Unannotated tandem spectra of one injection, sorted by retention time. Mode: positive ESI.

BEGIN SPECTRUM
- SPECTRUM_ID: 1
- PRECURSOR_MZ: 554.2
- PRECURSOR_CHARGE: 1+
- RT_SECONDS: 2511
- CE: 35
|| mz || I ||
|| 326.6 || 3 ||
|| 355.2 || 3 ||
|| 371.0 || 100 ||
|| 387.9 || 3 ||
|| 428.1 || 3 ||
|| 479.0 || 3 ||
|| 481.0 || 6 ||
|| 491.0 || 3 ||
|| 493.0 || 8 ||
|| 508.2 || 8 ||
|| 509.2 || 3 ||
|| 512.5 || 5 ||
|| 516.2 || 3 ||
|| 518.7 || 35 ||
|| 519.3 || 3 ||
|| 534.2 || 3 ||
|| 535.7 || 50 ||
|| 536.6 || 42 ||
END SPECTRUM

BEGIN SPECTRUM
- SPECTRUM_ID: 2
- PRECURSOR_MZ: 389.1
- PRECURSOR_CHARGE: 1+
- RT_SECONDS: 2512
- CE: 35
|| mz || I ||
|| 133.1 || 3 ||
|| 135.2 || 2 ||
|| 136.3 || 1 ||
|| 137.2 || 2 ||
|| 149.2 || 12 ||
|| 166.9 || 8 ||
|| 223.0 || 7 ||
|| 281.1 || 4 ||
|| 297.0 || 100 ||
|| 325.2 || 1 ||
|| 326.2 || 2 ||
|| 343.0 || 3 ||
|| 343.9 || 1 ||
|| 353.4 || 1 ||
|| 370.4 || 3 ||
|| 371.1 || 15 ||
END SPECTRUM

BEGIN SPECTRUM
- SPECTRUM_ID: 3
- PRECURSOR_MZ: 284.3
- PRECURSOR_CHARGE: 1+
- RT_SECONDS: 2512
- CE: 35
|| mz || I ||
|| 85.2 || 2 ||
|| 198.1 || 1 ||
|| 210.1 || 1 ||
|| 220.0 || 1 ||
|| 223.2 || 1 ||
|| 239.3 || 4 ||
|| 242.3 || 1 ||
|| 243.0 || 3 ||
|| 248.3 || 2 ||
|| 252.2 || 6 ||
|| 253.2 || 1 ||
|| 256.9 || 1 ||
|| 263.5 || 2 ||
|| 266.1 || 8 ||
|| 267.2 || 7 ||
|| 268.1 || 58 ||
|| 269.2 || 16 ||
|| 284.4 || 100 ||
END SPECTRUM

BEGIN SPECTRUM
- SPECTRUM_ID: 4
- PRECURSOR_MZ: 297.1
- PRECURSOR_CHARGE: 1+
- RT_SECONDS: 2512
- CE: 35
|| mz || I ||
|| 255.7 || 1 ||
|| 279.3 || 2 ||
|| 281.1 || 100 ||
END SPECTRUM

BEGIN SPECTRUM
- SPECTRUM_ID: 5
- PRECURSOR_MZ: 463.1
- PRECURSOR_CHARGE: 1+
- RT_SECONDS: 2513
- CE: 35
|| mz || I ||
|| 149.1 || 11 ||
|| 166.9 || 9 ||
|| 193.1 || 7 ||
|| 207.0 || 7 ||
|| 208.2 || 2 ||
|| 223.1 || 23 ||
|| 240.7 || 3 ||
|| 281.2 || 3 ||
|| 297.0 || 29 ||
|| 371.0 || 53 ||
|| 399.1 || 4 ||
|| 417.1 || 3 ||
|| 421.0 || 2 ||
|| 422.1 || 3 ||
|| 427.0 || 2 ||
|| 444.8 || 100 ||
|| 446.2 || 3 ||
|| 446.9 || 2 ||
END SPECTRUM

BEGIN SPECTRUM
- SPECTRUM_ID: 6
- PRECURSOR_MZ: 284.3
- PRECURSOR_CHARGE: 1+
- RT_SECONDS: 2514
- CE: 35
|| mz || I ||
|| 85.2 || 4 ||
|| 153.5 || 1 ||
|| 186.1 || 1 ||
|| 196.5 || 2 ||
|| 200.2 || 1 ||
|| 237.9 || 1 ||
|| 239.2 || 6 ||
|| 243.1 || 8 ||
|| 248.5 || 5 ||
|| 252.2 || 3 ||
|| 255.1 || 2 ||
|| 260.7 || 1 ||
|| 263.8 || 2 ||
|| 266.2 || 11 ||
|| 267.4 || 12 ||
|| 268.2 || 66 ||
|| 269.2 || 21 ||
|| 284.4 || 100 ||
END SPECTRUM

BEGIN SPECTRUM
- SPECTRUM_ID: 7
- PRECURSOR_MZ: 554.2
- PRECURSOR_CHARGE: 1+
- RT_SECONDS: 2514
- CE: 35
|| mz || I ||
|| 282.6 || 2 ||
|| 309.2 || 3 ||
|| 325.7 || 2 ||
|| 355.1 || 5 ||
|| 357.2 || 3 ||
|| 371.1 || 100 ||
|| 391.4 || 3 ||
|| 478.4 || 3 ||
|| 490.1 || 3 ||
|| 497.6 || 2 ||
|| 507.6 || 3 ||
|| 509.3 || 5 ||
|| 512.8 || 5 ||
|| 515.9 || 8 ||
|| 517.7 || 4 ||
|| 518.9 || 22 ||
|| 535.5 || 23 ||
|| 536.2 || 36 ||
END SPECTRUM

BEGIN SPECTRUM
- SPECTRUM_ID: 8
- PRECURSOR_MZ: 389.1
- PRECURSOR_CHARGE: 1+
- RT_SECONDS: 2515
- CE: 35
|| mz || I ||
|| 133.2 || 3 ||
|| 149.1 || 10 ||
|| 166.5 || 2 ||
|| 167.1 || 6 ||
|| 223.1 || 6 ||
|| 281.1 || 7 ||
|| 297.1 || 100 ||
|| 325.2 || 2 ||
|| 326.1 || 2 ||
|| 343.0 || 3 ||
|| 344.1 || 1 ||
|| 347.2 || 1 ||
|| 370.5 || 3 ||
|| 371.1 || 17 ||
END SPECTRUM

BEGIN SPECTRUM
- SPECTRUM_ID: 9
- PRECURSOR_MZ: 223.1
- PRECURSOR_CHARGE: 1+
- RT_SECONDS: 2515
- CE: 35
|| mz || I ||
|| 207.1 || 100 ||
|| 209.1 || 10 ||
END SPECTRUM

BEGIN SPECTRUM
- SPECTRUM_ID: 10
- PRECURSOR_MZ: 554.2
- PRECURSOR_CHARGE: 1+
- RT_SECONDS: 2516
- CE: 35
|| mz || I ||
|| 223.1 || 1 ||
|| 355.1 || 3 ||
|| 371.0 || 100 ||
|| 512.9 || 1 ||
|| 517.0 || 1 ||
|| 518.8 || 16 ||
|| 534.5 || 2 ||
|| 535.7 || 10 ||
|| 536.4 || 18 ||
|| 537.4 || 1 ||
END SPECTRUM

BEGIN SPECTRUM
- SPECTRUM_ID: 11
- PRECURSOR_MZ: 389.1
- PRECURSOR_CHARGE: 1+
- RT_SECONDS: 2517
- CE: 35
|| mz || I ||
|| 133.1 || 3 ||
|| 135.1 || 2 ||
|| 136.1 || 2 ||
|| 137.1 || 2 ||
|| 149.1 || 13 ||
|| 166.9 || 7 ||
|| 223.1 || 6 ||
|| 281.1 || 3 ||
|| 297.0 || 100 ||
|| 298.8 || 1 ||
|| 325.1 || 2 ||
|| 326.3 || 1 ||
|| 343.1 || 1 ||
|| 348.0 || 1 ||
|| 370.1 || 2 ||
|| 371.1 || 15 ||
|| 371.9 || 2 ||
END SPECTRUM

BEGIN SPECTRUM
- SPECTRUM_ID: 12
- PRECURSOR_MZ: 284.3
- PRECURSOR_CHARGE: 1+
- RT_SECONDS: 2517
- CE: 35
|| mz || I ||
|| 85.0 || 3 ||
|| 135.4 || 5 ||
|| 198.2 || 3 ||
|| 212.2 || 4 ||
|| 223.0 || 3 ||
|| 238.9 || 8 ||
|| 242.9 || 7 ||
|| 248.3 || 5 ||
|| 249.2 || 4 ||
|| 252.2 || 10 ||
|| 253.1 || 3 ||
|| 263.7 || 12 ||
|| 266.3 || 15 ||
|| 267.1 || 7 ||
|| 268.1 || 100 ||
|| 269.1 || 26 ||
|| 272.7 || 3 ||
|| 284.4 || 90 ||
END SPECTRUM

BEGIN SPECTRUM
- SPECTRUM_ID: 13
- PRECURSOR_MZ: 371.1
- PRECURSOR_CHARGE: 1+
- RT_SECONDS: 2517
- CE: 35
|| mz || I ||
|| 352.7 || 1 ||
|| 355.1 || 100 ||
END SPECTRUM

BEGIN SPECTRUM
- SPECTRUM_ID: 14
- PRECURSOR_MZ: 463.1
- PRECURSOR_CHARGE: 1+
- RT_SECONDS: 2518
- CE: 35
|| mz || I ||
|| 133.2 || 2 ||
|| 149.1 || 11 ||
|| 167.0 || 6 ||
|| 193.0 || 7 ||
|| 194.2 || 2 ||
|| 207.1 || 6 ||
|| 209.1 || 2 ||
|| 223.2 || 22 ||
|| 281.1 || 3 ||
|| 297.1 || 28 ||
|| 371.0 || 48 ||
|| 381.2 || 2 ||
|| 399.0 || 5 ||
|| 417.1 || 4 ||
|| 421.9 || 3 ||
|| 443.6 || 4 ||
|| 444.9 || 100 ||
|| 446.1 || 3 ||
END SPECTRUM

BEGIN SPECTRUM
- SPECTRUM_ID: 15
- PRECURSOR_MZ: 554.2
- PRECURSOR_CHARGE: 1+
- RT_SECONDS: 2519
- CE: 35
|| mz || I ||
|| 220.3 || 4 ||
|| 275.5 || 3 ||
|| 335.3 || 4 ||
|| 355.2 || 12 ||
|| 370.8 || 100 ||
|| 408.2 || 7 ||
|| 412.5 || 7 ||
|| 473.3 || 7 ||
|| 491.2 || 22 ||
|| 502.9 || 4 ||
|| 505.5 || 7 ||
|| 507.8 || 4 ||
|| 508.5 || 3 ||
|| 512.5 || 4 ||
|| 518.7 || 27 ||
|| 535.7 || 49 ||
|| 536.6 || 31 ||
|| 537.3 || 4 ||
END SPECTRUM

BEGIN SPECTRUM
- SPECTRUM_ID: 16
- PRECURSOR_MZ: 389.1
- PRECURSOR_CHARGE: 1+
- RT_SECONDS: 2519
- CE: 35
|| mz || I ||
|| 133.0 || 2 ||
|| 135.2 || 1 ||
|| 137.1 || 2 ||
|| 149.2 || 13 ||
|| 167.0 || 7 ||
|| 223.1 || 5 ||
|| 279.3 || 1 ||
|| 281.0 || 5 ||
|| 289.4 || 1 ||
|| 297.0 || 100 ||
|| 325.2 || 1 ||
|| 343.2 || 4 ||
|| 352.9 || 1 ||
|| 370.4 || 1 ||
|| 371.0 || 17 ||
|| 372.1 || 1 ||
END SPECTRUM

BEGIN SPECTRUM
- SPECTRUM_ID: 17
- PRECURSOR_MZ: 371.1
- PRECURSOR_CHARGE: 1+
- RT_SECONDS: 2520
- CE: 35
|| mz || I ||
|| 355.0 || 100 ||
END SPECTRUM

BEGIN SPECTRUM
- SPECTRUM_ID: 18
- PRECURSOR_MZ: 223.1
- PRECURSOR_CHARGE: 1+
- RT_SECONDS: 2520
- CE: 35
|| mz || I ||
|| 207.1 || 100 ||
|| 209.0 || 8 ||
END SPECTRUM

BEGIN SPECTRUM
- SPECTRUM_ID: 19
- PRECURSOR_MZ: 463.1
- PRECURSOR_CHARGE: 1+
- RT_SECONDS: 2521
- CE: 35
|| mz || I ||
|| 133.0 || 2 ||
|| 149.2 || 12 ||
|| 167.0 || 8 ||
|| 171.2 || 2 ||
|| 193.1 || 4 ||
|| 194.2 || 2 ||
|| 207.1 || 6 ||
|| 223.0 || 18 ||
|| 240.5 || 3 ||
|| 281.1 || 4 ||
|| 297.0 || 29 ||
|| 370.9 || 56 ||
|| 399.0 || 3 ||
|| 417.0 || 3 ||
|| 420.4 || 2 ||
|| 443.1 || 2 ||
|| 444.9 || 100 ||
|| 445.9 || 2 ||
END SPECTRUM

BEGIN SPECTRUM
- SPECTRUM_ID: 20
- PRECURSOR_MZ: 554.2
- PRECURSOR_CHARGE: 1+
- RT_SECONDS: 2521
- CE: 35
|| mz || I ||
|| 296.8 || 5 ||
|| 314.4 || 4 ||
|| 355.3 || 7 ||
|| 370.9 || 100 ||
|| 403.3 || 4 ||
|| 445.0 || 3 ||
|| 472.4 || 5 ||
|| 473.3 || 5 ||
|| 482.5 || 6 ||
|| 509.3 || 4 ||
|| 512.7 || 3 ||
|| 518.7 || 34 ||
|| 534.7 || 4 ||
|| 535.4 || 26 ||
|| 536.3 || 61 ||
|| 537.3 || 10 ||
|| 545.3 || 4 ||
|| 551.5 || 3 ||
END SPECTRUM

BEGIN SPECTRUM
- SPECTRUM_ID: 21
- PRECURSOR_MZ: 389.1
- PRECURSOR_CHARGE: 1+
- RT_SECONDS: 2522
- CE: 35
|| mz || I ||
|| 133.1 || 2 ||
|| 135.0 || 2 ||
|| 136.1 || 1 ||
|| 137.1 || 2 ||
|| 149.1 || 14 ||
|| 166.9 || 8 ||
|| 223.1 || 10 ||
|| 281.0 || 4 ||
|| 297.0 || 100 ||
|| 325.0 || 3 ||
|| 326.2 || 2 ||
|| 343.2 || 3 ||
|| 344.2 || 1 ||
|| 353.5 || 1 ||
|| 370.4 || 5 ||
|| 371.1 || 20 ||
|| 371.9 || 1 ||
|| 380.0 || 1 ||
END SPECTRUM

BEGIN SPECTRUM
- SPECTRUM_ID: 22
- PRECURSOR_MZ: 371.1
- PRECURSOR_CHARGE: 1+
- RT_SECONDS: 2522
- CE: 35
|| mz || I ||
|| 355.1 || 100 ||
END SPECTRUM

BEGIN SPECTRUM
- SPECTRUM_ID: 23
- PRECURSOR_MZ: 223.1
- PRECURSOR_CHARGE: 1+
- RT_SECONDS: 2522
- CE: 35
|| mz || I ||
|| 207.0 || 100 ||
|| 209.1 || 8 ||
END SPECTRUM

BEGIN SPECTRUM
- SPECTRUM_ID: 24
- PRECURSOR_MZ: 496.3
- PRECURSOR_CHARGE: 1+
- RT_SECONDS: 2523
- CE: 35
|| mz || I ||
|| 184.1 || 61 ||
|| 185.2 || 8 ||
|| 455.1 || 2 ||
|| 478.4 || 82 ||
|| 479.4 || 100 ||
|| 480.4 || 77 ||
|| 481.1 || 1 ||
END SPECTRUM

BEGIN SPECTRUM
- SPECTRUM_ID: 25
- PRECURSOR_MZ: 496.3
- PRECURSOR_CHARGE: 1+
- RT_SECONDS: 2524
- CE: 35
|| mz || I ||
|| 184.1 || 28 ||
|| 185.2 || 6 ||
|| 186.1 || 1 ||
|| 479.5 || 34 ||
|| 480.4 || 100 ||
END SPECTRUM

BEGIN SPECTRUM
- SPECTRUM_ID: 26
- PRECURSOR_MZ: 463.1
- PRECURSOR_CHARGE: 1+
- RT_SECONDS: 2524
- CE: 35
|| mz || I ||
|| 193.3 || 9 ||
|| 194.1 || 9 ||
|| 195.1 || 10 ||
|| 207.1 || 9 ||
|| 208.1 || 6 ||
|| 223.2 || 8 ||
|| 281.1 || 6 ||
|| 308.2 || 7 ||
|| 343.0 || 5 ||
|| 371.1 || 16 ||
|| 381.3 || 6 ||
|| 399.2 || 17 ||
|| 400.4 || 9 ||
|| 416.9 || 8 ||
|| 427.2 || 7 ||
|| 429.2 || 6 ||
|| 444.3 || 20 ||
|| 445.0 || 100 ||
END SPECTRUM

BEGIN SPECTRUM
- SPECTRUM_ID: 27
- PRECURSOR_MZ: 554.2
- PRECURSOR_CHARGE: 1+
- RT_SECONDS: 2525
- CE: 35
|| mz || I ||
|| 167.3 || 3 ||
|| 207.3 || 3 ||
|| 302.3 || 3 ||
|| 355.1 || 4 ||
|| 371.1 || 100 ||
|| 375.2 || 3 ||
|| 455.2 || 3 ||
|| 473.3 || 5 ||
|| 479.5 || 4 ||
|| 490.5 || 6 ||
|| 498.4 || 4 ||
|| 507.3 || 3 ||
|| 509.4 || 5 ||
|| 518.3 || 2 ||
|| 518.9 || 22 ||
|| 535.8 || 36 ||
|| 536.7 || 24 ||
|| 545.9 || 4 ||
END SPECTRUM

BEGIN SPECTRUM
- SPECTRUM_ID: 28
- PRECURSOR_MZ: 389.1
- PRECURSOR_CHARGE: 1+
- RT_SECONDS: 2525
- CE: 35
|| mz || I ||
|| 133.1 || 2 ||
|| 136.2 || 1 ||
|| 137.1 || 1 ||
|| 149.1 || 13 ||
|| 166.9 || 9 ||
|| 223.2 || 3 ||
|| 281.2 || 5 ||
|| 296.9 || 100 ||
|| 325.1 || 2 ||
|| 343.1 || 4 ||
|| 344.3 || 1 ||
|| 347.9 || 1 ||
|| 352.5 || 1 ||
|| 370.4 || 3 ||
|| 371.1 || 17 ||
END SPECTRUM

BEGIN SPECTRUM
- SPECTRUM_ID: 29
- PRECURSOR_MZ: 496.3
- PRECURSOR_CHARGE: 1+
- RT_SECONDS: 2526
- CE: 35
|| mz || I ||
|| 184.1 || 65 ||
|| 185.1 || 9 ||
|| 258.6 || 2 ||
|| 451.2 || 1 ||
|| 478.4 || 78 ||
|| 479.5 || 100 ||
|| 480.4 || 69 ||
END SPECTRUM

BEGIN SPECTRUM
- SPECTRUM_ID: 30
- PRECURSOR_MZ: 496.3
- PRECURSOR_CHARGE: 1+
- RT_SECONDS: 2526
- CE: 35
|| mz || I ||
|| 184.2 || 37 ||
|| 185.2 || 8 ||
|| 435.2 || 1 ||
|| 479.4 || 64 ||
|| 480.4 || 100 ||
END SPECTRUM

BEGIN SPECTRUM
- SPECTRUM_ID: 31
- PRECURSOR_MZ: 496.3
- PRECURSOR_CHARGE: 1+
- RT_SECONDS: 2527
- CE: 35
|| mz || I ||
|| 184.1 || 31 ||
|| 450.7 || 1 ||
|| 478.4 || 100 ||
END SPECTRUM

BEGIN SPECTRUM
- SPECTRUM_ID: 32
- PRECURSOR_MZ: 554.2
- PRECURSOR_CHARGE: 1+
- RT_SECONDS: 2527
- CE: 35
|| mz || I ||
|| 238.2 || 4 ||
|| 267.2 || 6 ||
|| 355.2 || 8 ||
|| 371.0 || 100 ||
|| 402.0 || 4 ||
|| 423.3 || 6 ||
|| 473.3 || 4 ||
|| 480.6 || 4 ||
|| 491.3 || 10 ||
|| 495.3 || 5 ||
|| 508.2 || 21 ||
|| 509.1 || 6 ||
|| 512.5 || 8 ||
|| 517.8 || 15 ||
|| 519.1 || 51 ||
|| 534.6 || 15 ||
|| 535.6 || 26 ||
|| 536.4 || 60 ||
END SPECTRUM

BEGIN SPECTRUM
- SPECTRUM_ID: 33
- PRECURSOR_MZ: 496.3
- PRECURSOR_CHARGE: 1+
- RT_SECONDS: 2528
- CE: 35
|| mz || I ||
|| 184.1 || 65 ||
|| 185.1 || 9 ||
|| 451.1 || 2 ||
|| 478.4 || 81 ||
|| 479.4 || 100 ||
|| 480.4 || 71 ||
END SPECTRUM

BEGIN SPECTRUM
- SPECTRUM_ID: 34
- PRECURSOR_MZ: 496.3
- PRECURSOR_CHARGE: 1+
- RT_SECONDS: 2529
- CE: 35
|| mz || I ||
|| 184.1 || 31 ||
|| 185.1 || 7 ||
|| 479.5 || 27 ||
|| 480.5 || 100 ||
END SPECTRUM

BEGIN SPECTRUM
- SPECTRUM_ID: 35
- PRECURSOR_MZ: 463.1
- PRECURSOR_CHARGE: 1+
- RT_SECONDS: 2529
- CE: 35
|| mz || I ||
|| 149.2 || 4 ||
|| 193.1 || 17 ||
|| 194.3 || 9 ||
|| 195.2 || 4 ||
|| 208.1 || 9 ||
|| 209.1 || 8 ||
|| 223.2 || 7 ||
|| 296.9 || 4 ||
|| 308.1 || 5 ||
|| 325.4 || 4 ||
|| 343.1 || 7 ||
|| 370.9 || 12 ||
|| 399.2 || 17 ||
|| 427.0 || 6 ||
|| 444.9 || 100 ||
|| 445.6 || 9 ||
|| 447.4 || 4 ||
|| 448.4 || 5 ||
END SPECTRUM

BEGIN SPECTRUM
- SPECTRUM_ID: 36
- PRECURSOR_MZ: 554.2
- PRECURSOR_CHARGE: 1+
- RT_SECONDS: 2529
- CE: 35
|| mz || I ||
|| 245.5 || 5 ||
|| 285.0 || 5 ||
|| 314.8 || 6 ||
|| 370.9 || 100 ||
|| 400.5 || 6 ||
|| 417.2 || 5 ||
|| 427.4 || 8 ||
|| 491.1 || 18 ||
|| 502.9 || 6 ||
|| 508.4 || 7 ||
|| 509.4 || 19 ||
|| 510.3 || 5 ||
|| 512.7 || 13 ||
|| 518.5 || 31 ||
|| 535.0 || 6 ||
|| 535.7 || 37 ||
|| 536.4 || 80 ||
|| 537.3 || 5 ||
END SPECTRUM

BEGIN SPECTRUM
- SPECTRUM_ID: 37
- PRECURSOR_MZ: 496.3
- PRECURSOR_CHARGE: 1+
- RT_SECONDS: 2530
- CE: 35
|| mz || I ||
|| 184.2 || 29 ||
|| 451.3 || 1 ||
|| 478.4 || 100 ||
|| 479.2 || 1 ||
END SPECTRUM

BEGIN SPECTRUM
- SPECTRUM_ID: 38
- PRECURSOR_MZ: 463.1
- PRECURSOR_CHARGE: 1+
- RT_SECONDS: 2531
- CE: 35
|| mz || I ||
|| 133.0 || 2 ||
|| 149.1 || 11 ||
|| 166.9 || 8 ||
|| 193.0 || 5 ||
|| 194.1 || 3 ||
|| 207.1 || 7 ||
|| 209.1 || 2 ||
|| 223.1 || 22 ||
|| 281.0 || 4 ||
|| 296.9 || 26 ||
|| 371.0 || 56 ||
|| 399.1 || 4 ||
|| 417.1 || 2 ||
|| 422.0 || 4 ||
|| 443.3 || 3 ||
|| 444.9 || 100 ||
|| 445.8 || 3 ||
|| 447.0 || 2 ||
END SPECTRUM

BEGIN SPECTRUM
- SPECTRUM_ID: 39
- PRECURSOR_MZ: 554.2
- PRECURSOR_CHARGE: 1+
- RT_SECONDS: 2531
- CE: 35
|| mz || I ||
|| 273.0 || 3 ||
|| 283.4 || 3 ||
|| 297.0 || 2 ||
|| 335.2 || 2 ||
|| 355.1 || 3 ||
|| 367.2 || 3 ||
|| 371.1 || 100 ||
|| 403.0 || 5 ||
|| 429.4 || 3 ||
|| 431.8 || 3 ||
|| 491.0 || 5 ||
|| 508.3 || 7 ||
|| 512.7 || 4 ||
|| 518.8 || 26 ||
|| 535.5 || 29 ||
|| 536.3 || 27 ||
|| 537.0 || 8 ||
|| 544.6 || 6 ||
END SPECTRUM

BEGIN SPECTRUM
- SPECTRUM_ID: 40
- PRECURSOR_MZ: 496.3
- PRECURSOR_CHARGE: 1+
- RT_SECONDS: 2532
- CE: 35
|| mz || I ||
|| 184.1 || 26 ||
|| 185.1 || 3 ||
|| 455.8 || 2 ||
|| 478.5 || 26 ||
|| 479.4 || 100 ||
END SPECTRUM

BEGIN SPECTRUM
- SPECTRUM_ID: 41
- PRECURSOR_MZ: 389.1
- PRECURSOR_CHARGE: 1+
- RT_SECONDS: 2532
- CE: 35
|| mz || I ||
|| 133.0 || 4 ||
|| 137.1 || 1 ||
|| 149.2 || 14 ||
|| 167.0 || 6 ||
|| 223.0 || 4 ||
|| 281.1 || 3 ||
|| 296.5 || 11 ||
|| 297.1 || 100 ||
|| 313.4 || 1 ||
|| 325.1 || 2 ||
|| 326.2 || 1 ||
|| 332.4 || 1 ||
|| 343.1 || 5 ||
|| 344.4 || 1 ||
|| 353.0 || 2 ||
|| 370.9 || 23 ||
END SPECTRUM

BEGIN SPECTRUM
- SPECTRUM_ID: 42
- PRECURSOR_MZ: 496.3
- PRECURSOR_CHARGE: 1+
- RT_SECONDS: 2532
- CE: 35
|| mz || I ||
|| 184.2 || 25 ||
|| 185.1 || 8 ||
|| 186.1 || 2 ||
|| 435.1 || 1 ||
|| 452.0 || 2 ||
|| 479.6 || 17 ||
|| 480.4 || 100 ||
|| 488.5 || 1 ||
END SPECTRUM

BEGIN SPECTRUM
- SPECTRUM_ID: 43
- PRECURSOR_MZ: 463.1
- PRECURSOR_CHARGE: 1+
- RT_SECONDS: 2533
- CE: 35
|| mz || I ||
|| 133.1 || 2 ||
|| 149.1 || 11 ||
|| 166.9 || 9 ||
|| 193.0 || 5 ||
|| 207.1 || 7 ||
|| 223.2 || 20 ||
|| 240.3 || 2 ||
|| 281.2 || 5 ||
|| 296.9 || 27 ||
|| 370.5 || 5 ||
|| 371.1 || 50 ||
|| 381.2 || 3 ||
|| 399.2 || 4 ||
|| 417.0 || 3 ||
|| 421.9 || 2 ||
|| 443.4 || 3 ||
|| 444.9 || 100 ||
|| 445.9 || 4 ||
END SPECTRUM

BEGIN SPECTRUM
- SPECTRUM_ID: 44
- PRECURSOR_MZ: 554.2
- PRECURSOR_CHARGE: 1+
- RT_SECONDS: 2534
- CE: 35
|| mz || I ||
|| 257.4 || 4 ||
|| 298.5 || 5 ||
|| 355.1 || 9 ||
|| 370.9 || 100 ||
|| 438.5 || 3 ||
|| 466.5 || 4 ||
|| 473.1 || 4 ||
|| 474.7 || 6 ||
|| 490.8 || 15 ||
|| 515.9 || 7 ||
|| 517.3 || 7 ||
|| 518.5 || 40 ||
|| 519.1 || 16 ||
|| 533.7 || 4 ||
|| 535.0 || 38 ||
|| 536.1 || 97 ||
|| 537.1 || 12 ||
|| 537.8 || 4 ||
END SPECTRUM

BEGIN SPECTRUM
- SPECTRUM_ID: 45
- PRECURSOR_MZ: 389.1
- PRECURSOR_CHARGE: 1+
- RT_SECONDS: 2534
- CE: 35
|| mz || I ||
|| 133.1 || 1 ||
|| 135.0 || 2 ||
|| 137.1 || 2 ||
|| 149.1 || 9 ||
|| 165.2 || 1 ||
|| 167.0 || 8 ||
|| 219.3 || 1 ||
|| 222.9 || 7 ||
|| 267.1 || 1 ||
|| 273.3 || 1 ||
|| 281.1 || 2 ||
|| 297.0 || 100 ||
|| 325.1 || 3 ||
|| 343.2 || 4 ||
|| 347.9 || 1 ||
|| 353.5 || 1 ||
|| 370.5 || 7 ||
|| 371.2 || 16 ||
END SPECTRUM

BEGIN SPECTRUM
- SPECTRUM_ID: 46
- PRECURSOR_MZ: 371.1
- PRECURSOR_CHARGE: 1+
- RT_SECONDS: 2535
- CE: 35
|| mz || I ||
|| 353.3 || 1 ||
|| 355.0 || 100 ||
END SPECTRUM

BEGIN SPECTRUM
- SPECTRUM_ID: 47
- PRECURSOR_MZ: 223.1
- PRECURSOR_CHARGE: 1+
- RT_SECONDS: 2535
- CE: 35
|| mz || I ||
|| 205.2 || 1 ||
|| 207.1 || 100 ||
|| 209.0 || 8 ||
END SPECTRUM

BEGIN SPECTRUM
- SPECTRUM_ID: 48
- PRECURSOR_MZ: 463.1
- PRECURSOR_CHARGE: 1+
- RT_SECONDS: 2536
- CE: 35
|| mz || I ||
|| 133.2 || 2 ||
|| 149.2 || 11 ||
|| 167.0 || 9 ||
|| 193.1 || 7 ||
|| 207.1 || 7 ||
|| 209.1 || 2 ||
|| 223.0 || 23 ||
|| 240.8 || 2 ||
|| 281.2 || 3 ||
|| 297.1 || 31 ||
|| 371.0 || 58 ||
|| 399.2 || 3 ||
|| 417.2 || 2 ||
|| 421.3 || 2 ||
|| 422.3 || 2 ||
|| 443.4 || 2 ||
|| 444.9 || 100 ||
|| 446.1 || 2 ||
END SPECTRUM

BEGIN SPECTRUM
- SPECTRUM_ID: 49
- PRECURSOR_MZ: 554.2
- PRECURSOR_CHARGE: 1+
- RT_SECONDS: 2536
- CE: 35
|| mz || I ||
|| 355.1 || 6 ||
|| 363.4 || 3 ||
|| 371.0 || 100 ||
|| 407.6 || 3 ||
|| 448.4 || 5 ||
|| 470.5 || 4 ||
|| 472.0 || 8 ||
|| 473.2 || 4 ||
|| 490.8 || 3 ||
|| 509.5 || 5 ||
|| 512.8 || 4 ||
|| 518.1 || 5 ||
|| 518.8 || 30 ||
|| 526.0 || 5 ||
|| 533.5 || 5 ||
|| 535.1 || 12 ||
|| 536.3 || 57 ||
|| 537.4 || 5 ||
END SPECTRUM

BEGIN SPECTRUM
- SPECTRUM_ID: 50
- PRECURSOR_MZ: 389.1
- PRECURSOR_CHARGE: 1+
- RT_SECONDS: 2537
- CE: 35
|| mz || I ||
|| 133.1 || 2 ||
|| 137.1 || 2 ||
|| 149.1 || 8 ||
|| 166.3 || 2 ||
|| 167.0 || 7 ||
|| 223.2 || 6 ||
|| 281.2 || 7 ||
|| 296.4 || 6 ||
|| 297.1 || 100 ||
|| 325.3 || 3 ||
|| 343.1 || 3 ||
|| 344.1 || 1 ||
|| 348.0 || 1 ||
|| 353.1 || 2 ||
|| 370.9 || 23 ||
|| 372.3 || 2 ||
END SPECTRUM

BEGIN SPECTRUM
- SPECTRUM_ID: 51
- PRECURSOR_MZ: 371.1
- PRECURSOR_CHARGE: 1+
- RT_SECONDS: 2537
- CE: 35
|| mz || I ||
|| 355.1 || 100 ||
END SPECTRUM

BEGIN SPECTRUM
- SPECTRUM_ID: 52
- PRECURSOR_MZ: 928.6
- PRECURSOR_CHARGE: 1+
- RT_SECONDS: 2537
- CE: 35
|| mz || I ||
|| 335.3 || 6 ||
|| 345.7 || 3 ||
|| 353.3 || 2 ||
|| 379.4 || 2 ||
|| 399.4 || 3 ||
|| 403.7 || 2 ||
|| 415.4 || 2 ||
|| 428.2 || 2 ||
|| 430.1 || 3 ||
|| 431.3 || 3 ||
|| 569.6 || 14 ||
|| 587.5 || 100 ||
|| 657.0 || 3 ||
|| 662.1 || 2 ||
|| 695.3 || 2 ||
|| 882.1 || 8 ||
|| 892.5 || 5 ||
|| 910.4 || 3 ||
END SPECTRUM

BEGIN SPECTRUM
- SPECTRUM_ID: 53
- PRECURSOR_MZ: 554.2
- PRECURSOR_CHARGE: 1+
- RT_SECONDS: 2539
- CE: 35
|| mz || I ||
|| 211.3 || 6 ||
|| 370.9 || 100 ||
|| 447.8 || 9 ||
|| 456.6 || 9 ||
|| 473.1 || 7 ||
|| 473.7 || 6 ||
|| 507.8 || 13 ||
|| 509.1 || 8 ||
|| 510.3 || 9 ||
|| 513.3 || 9 ||
|| 518.0 || 12 ||
|| 518.9 || 39 ||
|| 526.5 || 5 ||
|| 531.0 || 6 ||
|| 534.7 || 12 ||
|| 535.7 || 48 ||
|| 536.5 || 44 ||
|| 537.2 || 10 ||
END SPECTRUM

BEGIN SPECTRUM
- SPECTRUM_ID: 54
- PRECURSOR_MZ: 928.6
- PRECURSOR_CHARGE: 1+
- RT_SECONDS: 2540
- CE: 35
|| mz || I ||
|| 343.6 || 3 ||
|| 463.5 || 5 ||
|| 471.1 || 5 ||
|| 471.8 || 4 ||
|| 495.7 || 3 ||
|| 513.6 || 6 ||
|| 517.5 || 5 ||
|| 569.5 || 36 ||
|| 587.5 || 100 ||
|| 629.3 || 3 ||
|| 783.4 || 5 ||
|| 800.1 || 3 ||
|| 802.1 || 4 ||
|| 882.4 || 4 ||
|| 883.7 || 3 ||
|| 890.1 || 5 ||
|| 892.5 || 4 ||
|| 896.5 || 6 ||
END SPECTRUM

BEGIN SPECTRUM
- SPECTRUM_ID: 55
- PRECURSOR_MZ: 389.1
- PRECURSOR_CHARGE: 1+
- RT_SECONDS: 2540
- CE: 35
|| mz || I ||
|| 133.1 || 3 ||
|| 135.1 || 2 ||
|| 136.7 || 3 ||
|| 149.1 || 13 ||
|| 151.1 || 1 ||
|| 166.9 || 6 ||
|| 223.3 || 5 ||
|| 281.2 || 3 ||
|| 297.0 || 100 ||
|| 298.7 || 2 ||
|| 325.1 || 2 ||
|| 329.2 || 2 ||
|| 343.0 || 3 ||
|| 344.0 || 1 ||
|| 371.0 || 15 ||
|| 372.0 || 2 ||
END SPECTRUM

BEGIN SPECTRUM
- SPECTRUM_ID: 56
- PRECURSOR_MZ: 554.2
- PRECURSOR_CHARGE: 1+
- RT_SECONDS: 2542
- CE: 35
|| mz || I ||
|| 295.8 || 3 ||
|| 347.2 || 3 ||
|| 355.2 || 10 ||
|| 371.1 || 100 ||
|| 380.8 || 4 ||
|| 421.2 || 6 ||
|| 480.4 || 3 ||
|| 491.1 || 3 ||
|| 509.1 || 7 ||
|| 512.3 || 10 ||
|| 513.1 || 4 ||
|| 516.1 || 3 ||
|| 518.2 || 17 ||
|| 519.0 || 17 ||
|| 522.4 || 3 ||
|| 535.0 || 17 ||
|| 535.7 || 8 ||
|| 536.4 || 50 ||
END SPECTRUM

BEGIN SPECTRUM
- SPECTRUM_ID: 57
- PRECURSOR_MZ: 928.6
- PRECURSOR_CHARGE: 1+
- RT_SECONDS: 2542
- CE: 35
|| mz || I ||
|| 333.5 || 4 ||
|| 335.6 || 3 ||
|| 339.2 || 2 ||
|| 471.3 || 4 ||
|| 495.4 || 5 ||
|| 496.2 || 3 ||
|| 531.5 || 3 ||
|| 569.4 || 22 ||
|| 587.5 || 100 ||
|| 712.9 || 3 ||
|| 731.1 || 7 ||
|| 738.5 || 4 ||
|| 743.1 || 3 ||
|| 748.2 || 3 ||
|| 766.2 || 2 ||
|| 887.2 || 3 ||
|| 909.7 || 4 ||
|| 910.4 || 4 ||
END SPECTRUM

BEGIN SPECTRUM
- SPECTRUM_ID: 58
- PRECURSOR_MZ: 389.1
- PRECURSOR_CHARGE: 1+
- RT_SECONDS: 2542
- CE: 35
|| mz || I ||
|| 133.1 || 1 ||
|| 134.2 || 1 ||
|| 137.0 || 2 ||
|| 149.2 || 10 ||
|| 151.2 || 1 ||
|| 166.9 || 10 ||
|| 223.2 || 6 ||
|| 281.1 || 2 ||
|| 297.0 || 100 ||
|| 325.2 || 1 ||
|| 326.2 || 1 ||
|| 343.1 || 4 ||
|| 347.9 || 2 ||
|| 371.0 || 20 ||
|| 372.3 || 1 ||
END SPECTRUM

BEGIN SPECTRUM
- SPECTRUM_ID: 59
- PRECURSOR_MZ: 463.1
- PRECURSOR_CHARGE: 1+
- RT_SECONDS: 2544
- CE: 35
|| mz || I ||
|| 191.0 || 5 ||
|| 193.0 || 12 ||
|| 194.1 || 13 ||
|| 207.1 || 14 ||
|| 208.2 || 11 ||
|| 209.2 || 6 ||
|| 223.2 || 12 ||
|| 297.0 || 5 ||
|| 343.5 || 5 ||
|| 371.0 || 18 ||
|| 381.3 || 8 ||
|| 399.2 || 13 ||
|| 406.5 || 5 ||
|| 421.7 || 8 ||
|| 427.0 || 10 ||
|| 444.9 || 100 ||
|| 445.8 || 8 ||
|| 448.0 || 12 ||
END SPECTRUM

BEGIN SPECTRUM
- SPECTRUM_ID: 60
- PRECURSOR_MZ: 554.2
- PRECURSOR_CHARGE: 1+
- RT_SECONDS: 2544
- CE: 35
|| mz || I ||
|| 223.0 || 4 ||
|| 241.0 || 3 ||
|| 260.0 || 4 ||
|| 276.0 || 4 ||
|| 371.0 || 100 ||
|| 451.3 || 3 ||
|| 493.6 || 3 ||
|| 508.0 || 5 ||
|| 508.9 || 7 ||
|| 512.8 || 5 ||
|| 516.1 || 8 ||
|| 518.6 || 38 ||
|| 519.3 || 7 ||
|| 524.4 || 4 ||
|| 534.0 || 4 ||
|| 535.6 || 27 ||
|| 536.4 || 44 ||
|| 537.3 || 4 ||
END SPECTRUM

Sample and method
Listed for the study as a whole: Physcomitrium patens, blank sample
Mass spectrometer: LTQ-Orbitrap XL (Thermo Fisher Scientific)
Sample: strain: Gransden; treatment: 14C treatment; organism: Physcomitrium patens; tissue: gametophore
Project: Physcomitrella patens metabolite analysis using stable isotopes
